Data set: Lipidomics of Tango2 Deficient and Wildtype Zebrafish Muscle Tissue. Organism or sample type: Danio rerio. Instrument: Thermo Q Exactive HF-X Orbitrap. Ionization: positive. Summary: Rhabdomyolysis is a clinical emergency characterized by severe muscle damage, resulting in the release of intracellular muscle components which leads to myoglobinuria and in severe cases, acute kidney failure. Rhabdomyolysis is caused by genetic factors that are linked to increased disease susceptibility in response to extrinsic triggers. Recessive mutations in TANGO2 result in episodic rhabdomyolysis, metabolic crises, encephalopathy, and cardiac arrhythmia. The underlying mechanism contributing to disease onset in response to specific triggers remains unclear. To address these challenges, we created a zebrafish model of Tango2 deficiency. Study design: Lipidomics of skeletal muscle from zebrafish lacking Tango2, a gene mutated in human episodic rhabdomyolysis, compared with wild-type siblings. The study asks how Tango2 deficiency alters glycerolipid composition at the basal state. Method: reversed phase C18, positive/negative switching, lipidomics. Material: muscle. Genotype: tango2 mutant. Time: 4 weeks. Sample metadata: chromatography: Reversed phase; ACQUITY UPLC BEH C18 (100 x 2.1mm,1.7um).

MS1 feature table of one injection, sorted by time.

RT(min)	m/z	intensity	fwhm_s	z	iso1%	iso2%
15.64	843.780	7.9e6	15	-	-	-
15.64	1844.667	7.9e6	9	-	-	-
15.66	1765.618	6.2e7	8	1	113	70
15.66	1791.634	3.0e7	8	1	155	90
15.66	1817.650	1.3e7	11	1	110	80
15.66	341.305	1.0e7	28	-	-	-
15.66	948.888	5.8e6	7	-	-	-
15.66	962.909	4.4e6	20	-	-	-
15.68	1739.603	6.5e7	9	1	126	80
15.68	861.790	2.5e7	7	-	-	-
15.68	868.801	1.4e7	9	1	82	-
15.68	1745.561	1.2e7	7	1	66	-
15.68	935.853	7.2e6	13	-	-	-
15.68	1770.577	6.8e6	8	1	135	110
15.68	1744.558	6.4e6	7	-	-	-
15.68	1737.590	3.9e6	13	-	-	-
15.71	899.746	2.7e7	9	1	70	26
15.71	1713.587	1.9e7	8	1	137	80
15.71	1728.592	9.4e6	11	1	89	76
15.73	857.758	2.4e7	8	-	-	-
15.73	733.611	1.1e7	7	1	59	-
15.73	814.657	5.6e6	13	-	-	-
15.73	1843.655	3.8e6	13	-	-	-
15.75	683.597	3.5e7	15	1	59	-
15.75	1015.865	1.0e7	13	-	-	-
15.75	1753.615	9.1e6	13	1	137	-
15.77	961.820	5.5e7	8	1	74	-
15.77	1058.911	2.0e7	15	1	58	-
15.77	977.793	1.4e7	9	1	66	-
15.77	1779.634	7.2e6	15	1	150	-
15.77	1037.850	6.2e6	8	1	82	-
15.77	1012.898	6.0e6	13	-	-	-
15.77	1831.658	4.7e6	9	1	125	90
15.79	913.822	5.8e7	17	-	-	-
15.79	989.852	4.5e7	8	1	53	-
15.79	936.806	3.4e7	21	-	-	-
15.79	1011.836	2.7e7	8	1	56	-
15.79	649.520	1.3e7	20	1	59	-
15.79	705.583	7.0e6	11	-	-	-
15.79	1805.645	6.6e6	11	1	111	77
